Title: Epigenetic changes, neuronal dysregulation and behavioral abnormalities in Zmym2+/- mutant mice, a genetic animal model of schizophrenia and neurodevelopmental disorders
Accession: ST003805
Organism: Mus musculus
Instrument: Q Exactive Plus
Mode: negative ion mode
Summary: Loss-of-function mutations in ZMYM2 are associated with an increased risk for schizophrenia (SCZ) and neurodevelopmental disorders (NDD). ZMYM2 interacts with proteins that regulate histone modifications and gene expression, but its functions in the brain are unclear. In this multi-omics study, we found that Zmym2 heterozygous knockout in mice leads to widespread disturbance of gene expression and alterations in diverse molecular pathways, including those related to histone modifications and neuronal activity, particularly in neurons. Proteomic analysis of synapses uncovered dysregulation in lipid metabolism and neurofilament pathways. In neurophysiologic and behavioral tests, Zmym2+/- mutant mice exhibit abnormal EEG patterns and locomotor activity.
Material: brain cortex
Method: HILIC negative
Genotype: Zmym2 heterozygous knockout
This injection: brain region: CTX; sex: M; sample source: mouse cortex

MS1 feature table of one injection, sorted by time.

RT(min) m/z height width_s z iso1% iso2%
10.58 140.986 2.2e5 11 - - -
10.58 96.970 1.8e5 3 - - -
10.58 76.970 1.4e6 5 - - -
10.59 78.959 2.6e5 3 - - -
10.59 154.954 1.4e5 12 - - -
10.60 122.976 5.2e5 3 - - -
10.60 96.970 2.0e5 1 1 7 -
10.60 89.024 1.3e6 2 - - -
10.62 78.959 2.7e5 3 - - -
10.62 121.030 1.3e5 20 - - -
10.62 96.960 3.0e5 8 - - -
10.63 136.937 2.6e5 9 - - -
10.63 172.951 1.7e5 6 - - -
10.64 73.030 2.3e5 2 - - -
10.65 76.970 1.1e6 1 - - -
10.65 122.976 5.3e5 3 - - -
10.65 172.964 2.0e5 2 - - -
10.65 96.970 1.7e5 1 - - -
10.65 154.941 1.5e5 6 - - -
10.67 89.024 1.2e6 5 - - -
10.68 172.951 1.8e5 5 - - -
10.69 96.970 2.1e5 10 - - -
10.70 78.959 2.3e5 2 - - -
10.70 73.030 2.2e5 2 - - -
10.71 130.087 1.6e5 4 - - -
10.72 122.976 5.0e5 3 - - -
10.72 78.959 2.3e5 2 - - -
10.73 89.024 1.3e6 2 - - -
10.73 172.951 1.7e5 7 - - -
10.73 96.977 1.5e5 1 - - -
10.73 154.941 1.4e5 11 - - -
10.75 73.029 2.5e5 5 - - -
10.77 122.976 4.6e5 3 - - -
10.77 78.959 2.3e5 5 - - -
10.77 172.950 1.8e5 6 - - -
10.77 172.737 1.2e5 127 - - -
10.79 89.024 1.2e6 4 - - -
10.81 96.976 1.8e5 6 - - -
10.81 154.941 1.6e5 9 - - -
10.81 154.942 1.5e5 2 - - -
10.81 122.976 5.3e5 4 - - -
10.82 89.024 1.2e6 3 - - -
10.83 76.970 1.3e6 2 - - -
10.84 156.944 1.3e6 3 - - -
10.84 73.030 2.2e5 2 - - -
10.86 96.977 1.5e5 2 - - -
10.86 122.976 5.4e5 3 1 3 -
10.86 96.960 3.4e5 15 - - -
10.86 88.988 3.2e5 80 - - -
10.86 140.986 2.5e5 19 - - -
10.87 136.937 2.7e5 12 - - -
10.87 78.959 2.3e5 4 - - -
10.87 172.951 2.0e5 4 - - -
10.87 76.970 1.4e6 5 - - -
10.87 89.024 1.2e6 2 - - -
10.88 73.030 2.2e5 2 - - -
10.90 89.024 1.3e6 2 - - -
10.90 73.030 2.4e5 5 - - -
10.93 172.950 1.9e5 9 - - -
10.94 78.959 2.5e5 6 - - -
10.94 122.976 5.3e5 5 - - -
10.95 89.024 1.2e6 4 - - -
10.95 130.087 1.8e5 16 - - -
10.95 76.970 1.5e6 3 - - -
10.96 172.952 1.5e5 4 - - -
10.96 154.954 1.3e5 11 - - -
10.98 136.937 3.1e5 10 - - -
10.99 96.970 1.9e5 10 1 9 -
10.99 535.084 1.8e5 5 - - -
10.99 154.941 1.3e5 4 - - -
11.00 76.970 1.3e6 3 - - -
11.00 122.976 4.3e5 2 - - -
11.00 96.960 3.1e5 4 - - -
11.00 172.966 2.0e5 85 - - -
11.02 96.960 3.2e5 2 - - -
11.03 76.970 1.3e6 2 - - -
11.03 122.976 4.4e5 2 - - -
11.03 78.959 2.1e5 2 - - -
11.04 172.951 1.7e5 5 - - -
11.04 154.941 1.3e5 5 - - -
11.06 76.970 1.3e6 2 - - -
11.06 73.030 2.2e5 6 - - -
11.07 89.024 1.3e6 3 - - -
11.07 78.959 2.2e5 2 - - -
11.07 130.087 1.7e5 6 - - -
11.07 136.937 2.8e5 15 - - -
11.08 76.970 1.4e6 2 - - -
11.09 172.950 1.8e5 7 - - -
11.10 89.024 1.1e6 2 - - -
11.10 122.976 4.6e5 3 - - -
11.10 96.960 3.3e5 5 - - -
11.11 96.970 1.8e5 6 - - -
11.12 76.970 1.4e6 1 - - -
11.12 172.952 1.5e5 2 - - -
11.12 154.942 1.4e5 6 - - -
11.12 94.981 1.4e6 2 - - -
11.13 120.022 1.5e5 4 - - -
11.13 122.976 3.9e5 2 - - -
11.14 154.954 1.3e5 7 - - -
11.15 89.024 1.2e6 3 - - -
11.15 94.981 1.4e6 2 - - -
11.17 122.976 4.4e5 4 - - -
11.17 172.950 1.8e5 4 - - -
11.18 156.944 1.4e6 37 - - -
11.18 78.959 2.1e5 6 - - -
11.18 96.960 3.5e5 12 - - -
11.18 130.087 1.6e5 2 1 11 -
11.19 73.030 2.5e5 4 - - -
11.19 96.970 1.9e5 2 - - -
11.19 505.989 1.6e5 7 1 14 -
11.20 89.024 1.1e6 3 - - -
11.20 130.087 1.4e5 1 1 13 -
11.20 172.951 1.9e5 5 - - -
11.21 76.970 1.5e6 3 - - -
11.21 154.942 1.4e5 3 - - -
11.22 96.970 1.8e5 4 - - -
11.23 122.976 4.3e5 1 - - -
11.23 172.950 1.9e5 9 - - -
11.24 154.954 1.3e5 6 - - -
11.25 89.024 1.2e6 4 - - -
11.25 78.959 2.3e5 6 - - -
11.25 73.030 2.1e5 2 - - -
11.26 122.976 4.0e5 7 - - -
11.27 73.029 2.1e5 2 - - -
11.27 76.970 1.5e6 7 - - -
11.29 89.024 1.3e6 2 - - -
11.29 130.087 1.8e5 15 1 11 -
11.30 96.970 1.6e5 2 - - -
11.30 154.941 1.3e5 2 - - -
11.31 73.030 2.0e5 1 - - -
11.34 89.024 1.2e6 2 - - -
11.37 94.981 1.5e6 2 - - -
11.38 89.024 1.3e6 2 - - -
11.38 136.937 2.4e5 5 - - -
11.38 76.970 1.3e6 3 - - -
11.39 122.976 3.9e5 2 - - -
11.39 73.030 2.2e5 6 - - -
11.39 96.970 1.8e5 6 1 7 -
11.39 78.959 2.1e5 3 - - -
11.40 172.951 2.1e5 12 - - -
11.42 76.970 1.3e6 3 - - -
11.42 172.966 1.8e5 6 - - -
11.43 73.029 1.8e5 1 1 6 -
11.44 122.976 3.9e5 3 - - -
11.44 73.030 2.3e5 3 1 5 -
11.44 78.959 2.0e5 4 - - -
11.44 172.950 1.9e5 5 - - -
11.44 172.952 1.9e5 4 - - -
11.45 96.970 1.9e5 3 - - -
11.45 76.970 1.5e6 2 - - -
11.46 89.024 1.2e6 4 - - -
11.46 122.976 4.0e5 5 - - -
11.46 96.960 3.8e5 10 - - -
11.46 116.929 1.5e5 17 - - -
11.48 96.970 1.7e5 3 - - -
11.50 96.977 1.4e5 1 - - -
11.52 76.970 1.3e6 1 - - -
11.53 130.087 1.5e5 5 - - -
11.54 73.029 2.0e5 6 - - -
11.54 172.951 1.8e5 5 - - -
11.54 336.899 1.1e6 178 - - -
11.54 258.921 3.7e5 208 - - -
11.54 122.976 3.6e5 1 - - -
11.54 96.960 3.4e5 4 - - -
11.54 140.986 2.8e5 44 - - -
11.54 136.937 2.7e5 13 - - -
11.57 76.970 1.3e6 3 - - -
11.57 122.976 3.2e5 1 - - -
11.59 122.976 3.7e5 2 - - -
11.60 89.024 1.2e6 9 - - -
11.60 73.029 1.9e5 2 - - -
11.61 156.944 1.4e6 12 - - -
11.61 172.951 2.1e5 6 - - -
11.61 96.970 1.8e5 2 - - -
11.61 154.941 1.5e5 7 - - -
11.61 154.941 1.7e5 6 - - -
11.61 130.087 1.4e5 1 - - -
11.62 76.970 1.4e6 2 - - -
11.64 122.976 3.5e5 4 - - -
11.64 172.951 1.9e5 6 - - -
11.65 96.970 1.4e5 2 - - -
11.65 172.966 1.9e5 23 - - -
11.65 130.087 1.5e5 3 - - -
11.66 76.970 1.2e6 2 - - -
11.66 94.981 1.4e6 3 - - -
11.68 130.087 1.5e5 4 - - -
11.69 172.951 1.7e5 4 - - -
11.70 73.030 2.0e5 4 - - -
11.70 96.970 1.6e5 2 - - -
11.71 94.981 1.3e6 1 - - -
11.71 76.970 1.2e6 1 - - -
11.71 89.024 1.1e6 1 - - -
11.71 73.029 1.8e5 1 - - -
11.72 172.950 2.0e5 11 - - -
11.73 335.903 2.9e5 184 - - -
11.73 78.959 2.1e5 27 - - -
11.73 76.970 1.1e6 1 - - -
11.73 116.929 1.3e5 136 - - -
11.74 89.024 1.1e6 1 - - -
11.74 141.017 2.7e5 241 - - -
